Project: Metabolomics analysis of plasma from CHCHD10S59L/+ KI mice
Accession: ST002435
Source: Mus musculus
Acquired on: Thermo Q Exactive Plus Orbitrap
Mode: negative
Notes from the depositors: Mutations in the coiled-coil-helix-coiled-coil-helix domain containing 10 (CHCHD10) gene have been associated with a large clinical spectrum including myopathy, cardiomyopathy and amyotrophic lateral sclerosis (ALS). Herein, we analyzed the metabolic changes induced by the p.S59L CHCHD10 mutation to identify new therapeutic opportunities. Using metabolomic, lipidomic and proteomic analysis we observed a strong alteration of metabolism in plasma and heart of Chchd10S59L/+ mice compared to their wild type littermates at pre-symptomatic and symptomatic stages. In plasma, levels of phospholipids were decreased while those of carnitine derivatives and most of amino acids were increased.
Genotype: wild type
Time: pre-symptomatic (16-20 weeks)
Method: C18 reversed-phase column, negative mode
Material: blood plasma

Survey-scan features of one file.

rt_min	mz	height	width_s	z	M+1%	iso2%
0.89	367.069	1.6e5	2	-	-	-
0.89	396.001	1.5e5	1	-	-	-
0.89	443.812	9.0e5	2	-	-	-
0.89	541.789	5.8e5	2	-	-	-
0.89	390.901	5.7e5	1	-	-	-
0.89	332.877	5.6e5	2	-	-	-
0.89	630.819	4.5e5	2	-	-	-
0.89	662.768	4.3e5	2	-	-	-
0.89	178.940	4.3e5	2	-	-	-
0.89	430.855	4.0e5	1	-	-	-
0.89	598.832	3.8e5	2	-	-	-
0.89	296.895	3.4e5	2	-	-	-
0.89	766.752	3.2e5	1	-	-	-
0.89	161.008	3.1e5	2	-	-	-
0.89	652.802	3.1e5	1	-	-	-
0.89	788.735	2.8e5	2	-	-	-
0.89	624.811	2.7e5	1	-	-	-
0.89	550.816	2.4e5	1	-	-	-
0.89	297.047	2.3e5	3	-	-	-
0.89	102.956	2.3e5	3	-	-	-
0.89	744.770	2.2e5	1	-	-	-
0.89	820.682	2.0e5	2	-	-	-
0.89	231.002	1.8e5	2	-	-	-
0.89	446.820	1.6e5	2	-	-	-
0.90	668.776	9.2e5	2	-	-	-
0.90	237.025	8.6e5	2	-	-	-
0.90	324.094	8.0e5	2	-	-	-
0.90	198.893	6.7e5	2	-	-	-
0.90	804.708	3.6e5	2	-	-	-
0.90	639.767	3.4e5	1	-	-	-
0.90	563.771	3.1e5	2	-	-	-
0.90	202.996	3.0e5	2	-	-	-
0.90	231.863	3.0e5	2	-	-	-
0.90	365.922	2.9e5	2	-	-	-
0.90	179.884	2.8e5	1	-	-	-
0.90	700.723	2.6e5	2	-	-	-
0.90	566.788	2.6e5	1	-	-	-
0.90	579.746	2.1e5	1	-	-	-
0.90	294.928	1.9e5	1	-	-	-
0.90	206.030	1.9e5	2	-	-	-
0.90	430.805	1.5e5	1	-	-	-
0.90	414.887	1.5e5	1	-	-	-
0.90	331.995	1.4e5	3	-	-	-
0.90	268.984	6.0e5	2	-	-	-
0.90	316.854	4.3e5	2	-	-	-
0.90	383.809	4.0e5	1	-	-	-
0.90	481.944	3.6e5	2	-	-	-
0.90	332.828	2.9e5	2	-	-	-
0.90	403.794	2.5e5	2	-	-	-
0.90	388.943	2.2e5	2	-	-	-
0.90	316.910	2.0e5	2	-	-	-
0.90	476.959	1.8e5	2	-	-	-
0.90	601.903	1.8e5	2	-	-	-
0.90	219.014	1.2e5	2	-	-	-
0.90	274.888	6.5e5	2	-	-	-
0.90	270.932	5.1e5	2	-	-	-
0.90	410.821	4.5e5	1	-	-	-
0.90	466.988	4.2e5	1	-	-	-
0.90	451.015	4.1e5	2	-	-	-
0.90	426.794	3.7e5	1	-	-	-
0.90	303.922	3.6e5	2	-	-	-
0.90	256.059	3.5e5	3	-	-	-
0.90	519.900	3.3e5	2	-	-	-
0.90	564.966	2.9e5	1	-	-	-
0.90	503.926	2.8e5	2	-	-	-
0.90	260.026	2.8e5	3	-	-	-
0.90	308.833	2.5e5	1	-	-	-
0.90	419.769	2.5e5	2	-	-	-
0.90	421.004	2.4e5	2	-	-	-
0.90	151.873	2.4e5	2	-	-	-
0.90	318.896	2.3e5	2	-	-	-
0.90	286.843	2.2e5	1	-	-	-
0.90	196.028	2.1e5	2	-	-	-
0.90	617.877	2.0e5	1	-	-	-
0.90	221.863	1.8e5	2	-	-	-
0.90	492.933	1.8e5	1	-	-	-
0.91	319.812	7.5e5	2	-	-	-
0.91	321.809	5.9e5	2	-	-	-
0.91	136.917	5.8e5	2	-	-	-
0.91	306.836	5.8e5	2	-	-	-
0.91	228.861	4.2e5	2	-	-	-
0.91	232.046	3.3e5	2	-	-	-
0.91	230.858	2.9e5	2	-	-	-
0.91	364.794	2.9e5	2	-	-	-
0.91	348.820	2.9e5	1	-	-	-
0.91	212.887	2.8e5	2	-	-	-
0.91	290.966	2.8e5	2	-	-	-
0.91	457.900	2.6e5	2	-	-	-
0.91	190.862	2.5e5	2	-	-	-
0.91	252.905	2.2e5	2	-	-	-
0.91	378.982	2.2e5	4	-	-	-
0.91	586.948	2.1e5	1	-	-	-
0.91	366.792	2.0e5	1	-	-	-
0.91	341.896	1.8e5	2	-	-	-
0.91	306.940	1.8e5	5	-	-	-
0.91	321.791	1.8e5	2	-	-	-
0.91	375.019	1.4e5	1	-	-	-
0.91	271.034	7.4e5	3	-	-	-
0.91	188.866	3.5e5	2	-	-	-
0.91	191.985	3.0e5	2	-	-	-
0.91	339.000	2.9e5	2	-	-	-
0.91	227.945	2.8e5	2	-	-	-
0.91	390.993	2.6e5	1	-	-	-
0.91	245.078	2.3e5	6	-	-	-
0.91	332.956	2.2e5	2	-	-	-
0.91	246.832	2.0e5	2	-	-	-
0.91	276.885	1.9e5	2	-	-	-
0.91	470.700	1.8e5	1	-	-	-
0.91	168.857	1.7e5	1	-	-	-
0.91	304.791	1.6e5	1	-	-	-
0.91	300.999	1.5e5	2	-	-	-
0.91	150.886	1.5e5	2	-	-	-
0.91	316.982	1.5e5	2	-	-	-
0.91	138.914	1.2e5	2	-	-	-
0.92	256.895	7.5e5	3	-	-	-
0.92	96.921	5.5e5	3	-	-	-
0.92	207.811	4.8e5	2	-	-	-
0.92	166.835	3.5e5	1	-	-	-
0.92	205.071	2.6e5	4	-	-	-
0.92	211.971	2.2e5	1	-	-	-
0.92	278.055	2.2e5	1	-	-	-
0.92	228.965	2.0e5	2	-	-	-
0.92	241.023	1.9e5	2	-	-	-
0.92	307.011	1.8e5	2	-	-	-
0.92	447.063	1.5e5	1	-	-	-
0.92	395.899	1.5e5	2	-	-	-
0.92	182.834	1.3e5	1	-	-	-
0.92	122.893	8.5e5	3	-	-	-
0.92	205.962	6.0e5	2	-	-	-
0.92	112.895	5.1e5	2	-	-	-
0.92	284.089	4.0e5	4	-	-	-
0.92	261.027	3.3e5	5	-	-	-
0.92	202.802	3.0e5	4	-	-	-
0.92	291.956	2.8e5	5	-	-	-
0.92	277.000	2.2e5	1	-	-	-
0.92	382.066	2.2e5	1	-	-	-
0.92	159.844	1.7e5	2	-	-	-
0.92	181.838	1.5e5	2	-	-	-
0.93	377.086	6.7e5	3	-	-	-
0.93	203.799	9.4e5	3	-	-	-
0.93	179.841	4.6e5	3	-	-	-
0.93	177.844	4.0e5	3	-	-	-
0.93	370.087	2.8e5	1	-	-	-
0.93	328.954	2.7e5	1	-	-	-
0.93	163.839	1.8e5	8	-	-	-
0.94	240.099	8.2e5	5	-	-	-
0.94	326.956	7.9e5	1	-	-	-
0.94	295.007	6.0e5	4	-	-	-
0.94	161.849	5.9e5	3	-	-	-
0.94	258.892	4.1e5	3	-	-	-
0.94	386.061	3.9e5	2	-	-	-
0.94	344.937	3.7e5	2	-	-	-
0.94	441.124	2.9e5	1	-	-	-
0.94	165.843	2.8e5	2	-	-	-
0.94	203.844	2.3e5	3	-	-	-
0.94	379.083	2.1e5	4	-	-	-
0.94	740.254	1.8e5	3	-	-	-
0.94	379.925	1.8e5	2	-	-	-
0.94	220.040	1.7e5	2	-	-	-
0.94	234.075	1.3e5	2	-	-	-
0.94	341.929	7.8e5	2	-	-	-
0.94	273.026	6.7e5	2	-	-	-
0.94	475.107	5.8e5	1	-	-	-
0.94	379.904	5.3e5	2	-	-	-
0.94	507.055	4.7e5	1	-	-	-
0.94	487.109	4.3e5	1	-	-	-
0.94	605.033	4.0e5	2	-	-	-
0.94	290.998	4.0e5	2	-	-	-
0.94	471.135	3.5e5	1	-	-	-
0.94	387.082	3.4e5	2	-	-	-
0.94	175.072	2.6e5	3	-	-	-
0.94	352.949	2.6e5	1	-	-	-
0.94	342.941	2.6e5	3	-	-	-
0.94	129.066	2.1e5	2	-	-	-
0.94	283.995	1.3e5	2	-	-	-
0.94	589.058	7.8e5	1	-	-	-
0.94	333.004	5.6e5	3	-	-	-
0.94	388.957	5.5e5	2	-	-	-
0.94	357.009	5.5e5	2	-	-	-
0.94	270.932	5.4e5	1	-	-	-
0.94	324.094	5.2e5	2	-	-	-
0.94	437.910	4.9e5	3	-	-	-
0.94	143.082	4.5e5	2	-	-	-
0.94	573.083	4.1e5	2	-	-	-
0.94	502.065	3.7e5	1	-	-	-
0.94	251.044	3.0e5	2	-	-	-
0.94	439.907	3.0e5	2	-	-	-
0.94	306.964	2.8e5	2	-	-	-
0.94	308.961	2.7e5	1	-	-	-
0.94	155.045	2.2e5	2	-	-	-
0.94	169.061	1.9e5	2	-	-	-
0.95	454.986	5.5e5	2	-	-	-
0.95	158.846	5.1e5	2	-	-	-
0.95	486.934	4.2e5	2	-	-	-
0.95	483.114	4.0e5	3	-	-	-
0.95	198.893	3.5e5	2	-	-	-
0.95	401.933	2.8e5	2	-	-	-
0.95	552.963	2.6e5	1	-	-	-
0.95	463.933	2.4e5	1	-	-	-
0.95	275.018	2.2e5	6	-	-	-
0.95	530.981	2.0e5	1	-	-	-
0.95	291.037	1.6e5	2	-	-	-
0.95	352.862	9.3e5	2	-	-	-
0.95	546.955	8.9e5	1	-	-	-
0.95	138.889	8.7e5	3	-	-	-
0.95	470.960	8.6e5	2	-	-	-
0.95	568.937	7.5e5	2	-	-	-
0.95	336.888	7.1e5	2	-	-	-
0.95	434.865	6.7e5	1	-	-	-
0.95	176.056	5.6e5	2	-	-	-
0.95	584.910	5.4e5	2	-	-	-
0.95	234.900	4.7e5	1	-	-	-
0.95	466.813	4.2e5	1	-	-	-
0.95	541.789	4.1e5	1	-	-	-
0.95	345.071	4.0e5	1	-	-	-
0.95	332.878	3.7e5	1	-	-	-
0.95	561.910	3.7e5	1	-	-	-
0.95	466.988	3.3e5	2	-	-	-
0.95	451.015	2.8e5	2	-	-	-
0.95	151.873	2.7e5	5	-	-	-
0.95	374.972	2.3e5	2	-	-	-
0.95	206.870	2.0e5	6	-	-	-
0.95	617.877	2.0e5	1	-	-	-
0.95	251.052	1.9e5	2	-	-	-
0.95	337.979	1.7e5	2	-	-	-
0.96	548.816	9.2e5	1	-	-	-
0.96	98.973	9.0e5	3	-	-	-
0.96	144.923	7.6e5	2	-	-	-
0.96	116.920	7.0e5	2	-	-	-
0.96	526.834	5.8e5	1	-	-	-
0.96	443.812	4.5e5	1	-	-	-
0.96	368.836	4.4e5	2	-	-	-
0.96	383.809	4.3e5	2	-	-	-
0.96	225.828	4.0e5	3	-	-	-
0.96	188.866	3.3e5	3	-	-	-
0.96	381.971	3.2e5	2	-	-	-
0.96	481.944	3.1e5	1	-	-	-
0.96	231.863	2.8e5	2	-	-	-
0.96	115.087	2.7e5	5	-	-	-
0.96	411.022	2.6e5	1	-	-	-
0.96	564.919	2.5e5	1	-	-	-
0.96	113.925	2.5e5	2	-	-	-
0.96	235.082	2.4e5	2	-	-	-
0.96	480.043	2.0e5	1	-	-	-
0.96	386.977	1.9e5	2	-	-	-
0.96	446.674	1.8e5	3	-	-	-
0.96	267.037	1.3e5	3	-	-	-
0.96	357.000	9.2e5	2	-	-	-
0.96	268.984	8.8e5	2	-	-	-
0.96	308.099	4.7e5	2	-	-	-
0.96	221.030	4.5e5	3	-	-	-
0.96	178.940	4.5e5	1	-	-	-
0.96	344.066	3.2e5	3	-	-	-
0.96	289.034	3.0e5	6	-	-	-
0.96	286.843	2.9e5	2	-	-	-
0.96	179.019	2.7e5	3	-	-	-
0.96	142.946	1.8e5	1	-	-	-
0.96	70.070	1.8e5	1	-	-	-
0.96	470.701	1.8e5	3	-	-	-
0.97	165.040	8.9e5	3	-	-	-
0.97	323.027	5.1e5	2	-	-	-
0.97	154.868	4.6e5	6	-	-	-
0.97	219.839	3.5e5	3	-	-	-
0.97	206.067	3.1e5	4	-	-	-
0.97	176.019	2.7e5	5	-	-	-
0.97	255.816	2.6e5	3	-	-	-
0.97	118.898	2.6e5	2	-	-	-
0.97	127.003	1.7e5	5	-	-	-
0.97	290.966	1.6e5	2	-	-	-
0.97	204.065	1.4e5	5	-	-	-
0.97	208.866	1.4e5	3	-	-	-
0.97	219.014	6.2e5	3	-	-	-
0.97	335.982	3.8e5	4	-	-	-
0.97	272.089	2.6e5	4	-	-	-
0.97	204.064	1.8e5	5	-	-	-
0.97	169.833	1.5e5	3	-	-	-
0.97	277.000	1.4e5	3	-	-	-
0.98	173.842	3.2e5	7	-	-	-
0.98	225.049	1.7e5	2	-	-	-
0.98	197.022	7.2e5	5	-	-	-
0.98	122.975	6.7e5	3	-	-	-
0.98	178.843	4.9e5	3	-	-	-
0.98	175.839	2.9e5	7	-	-	-
0.98	207.014	1.9e5	3	-	-	-
0.98	390.734	1.9e5	3	-	-	-
0.98	363.910	1.7e5	1	-	-	-
0.98	82.971	1.3e5	3	-	-	-
0.98	207.811	7.9e5	4	-	-	-
0.98	161.849	6.6e5	4	-	-	-
0.98	180.841	5.6e5	2	-	-	-
0.98	195.884	1.4e5	3	-	-	-
0.98	141.867	1.4e5	4	-	-	-
0.99	211.805	6.0e5	4	-	-	-
0.99	210.808	2.0e5	4	-	-	-
0.99	197.882	1.6e5	4	-	-	-
0.99	740.314	1.6e5	1	-	-	-
0.99	318.704	1.3e5	3	-	-	-
1.00	209.808	9.3e5	5	-	-	-
1.00	331.948	9.1e5	2	1	21	-
1.00	300.049	2.7e5	5	-	-	-
1.00	252.973	1.9e5	3	-	-	-
1.00	152.871	1.7e5	3	-	-	-
1.00	249.789	1.3e5	3	-	-	-
1.00	360.999	5.8e5	3	-	-	-
1.00	124.890	4.3e5	3	-	-	-
1.00	242.758	2.3e5	2	-	-	-
1.00	190.071	1.9e5	2	-	-	-
1.00	162.835	1.8e5	3	-	-	-
1.00	213.802	1.8e5	3	-	-	-
1.00	423.912	1.5e5	2	-	-	-
1.01	359.050	7.1e5	3	-	-	-
1.01	177.844	5.0e5	4	-	-	-
1.01	125.872	4.1e5	4	-	-	-
1.01	295.737	3.6e5	4	-	-	-
1.01	127.869	3.0e5	3	-	-	-
1.01	80.974	2.4e5	8	-	-	-
1.01	144.869	2.2e5	2	-	-	-
1.01	389.954	1.9e5	2	-	-	-
1.01	247.750	1.6e5	3	-	-	-
1.01	262.070	1.6e5	2	-	-	-
1.01	421.915	1.5e5	2	-	-	-
1.01	159.844	1.5e5	4	-	-	-
1.01	166.835	4.5e5	4	-	-	-
1.01	558.065	4.4e5	5	-	-	-
1.01	381.032	2.7e5	3	-	-	-
1.01	187.873	2.2e5	6	-	-	-
1.01	211.831	1.9e5	3	-	-	-
1.01	316.708	1.5e5	2	-	-	-
1.02	299.029	9.1e5	3	1	11	-
1.02	78.918	8.6e5	5	-	-	-
1.02	217.865	7.4e5	3	-	-	-
1.02	299.731	3.3e5	6	-	-	-
1.02	411.962	3.1e5	2	-	-	-
1.02	287.706	2.9e5	2	-	-	-
1.02	154.898	2.8e5	5	-	-	-
1.02	190.972	2.7e5	3	-	-	-
1.02	397.006	2.2e5	2	-	-	-
1.02	181.838	2.0e5	4	-	-	-
1.02	315.084	1.5e5	2	-	-	-
1.02	251.787	1.4e5	3	-	-	-
1.02	163.846	7.0e5	4	-	-	-
1.02	159.859	5.3e5	3	-	-	-
1.02	179.841	4.6e5	4	-	-	-
1.02	165.843	3.0e5	3	-	-	-
1.02	245.043	2.9e5	3	-	-	-
1.02	168.831	2.3e5	2	-	-	-
1.02	203.844	2.3e5	3	-	-	-
1.02	237.765	1.9e5	3	-	-	-
1.02	156.895	1.9e5	4	-	-	-
1.02	223.899	1.6e5	3	-	-	-
1.02	283.710	1.5e5	2	-	-	-
1.02	225.049	1.5e5	2	-	-	-
1.02	297.734	5.8e5	4	-	-	-
1.02	221.902	3.2e5	2	-	-	-
1.02	285.708	2.7e5	3	-	-	-
1.02	316.993	1.6e5	2	-	-	-
1.02	197.735	1.5e5	3	-	-	-
1.03	257.879	6.8e5	3	-	-	-
1.03	259.876	4.9e5	3	-	-	-
1.03	173.056	3.5e5	2	-	-	-
1.03	110.984	3.0e5	4	-	-	-
1.03	295.853	2.6e5	2	-	-	-
1.03	293.856	2.5e5	3	-	-	-
1.03	273.874	2.1e5	3	-	-	-
1.03	243.062	1.8e5	2	-	-	-
1.03	411.043	6.6e5	1	-	-	-
1.03	346.090	4.6e5	5	-	-	-
1.03	427.017	4.4e5	1	-	-	-
1.03	401.954	3.4e5	1	-	-	-
1.03	152.995	3.0e5	2	-	-	-
1.03	575.146	2.6e5	1	-	-	-
1.04	379.972	8.3e5	2	-	-	-
1.04	144.923	8.2e5	2	-	-	-
1.04	113.925	4.7e5	10	-	-	-
1.04	381.969	2.8e5	1	-	-	-
1.04	117.918	2.5e5	2	-	-	-
1.04	111.019	1.9e5	1	-	-	-
1.04	86.022	1.6e5	1	-	-	-
1.05	138.889	9.0e5	2	-	-	-
1.05	124.990	8.4e5	7	-	-	-
1.05	672.064	7.2e5	2	-	-	-
1.05	88.038	6.2e5	2	-	-	-
1.05	118.997	5.6e5	3	-	-	-
1.05	348.999	5.1e5	2	-	-	-
1.05	247.057	3.9e5	3	-	-	-
1.05	100.925	2.3e5	2	-	-	-
1.05	138.895	2.1e5	1	-	-	-
1.05	209.030	5.4e5	5	-	-	-
1.05	426.986	5.1e5	2	-	-	-
1.05	149.008	3.6e5	2	-	-	-
1.06	165.040	8.3e5	5	-	-	-
1.06	72.992	4.8e5	2	-	-	-
1.06	116.982	4.0e5	3	-	-	-
1.06	463.098	9.2e5	3	-	-	-
1.06	658.069	9.1e5	3	-	-	-
1.06	220.046	3.3e5	5	-	-	-
1.06	87.031	4.1e5	4	-	-	-
1.07	640.098	6.6e5	10	-	-	-
1.07	390.065	5.5e5	5	-	-	-
1.07	122.975	8.6e5	3	-	-	-
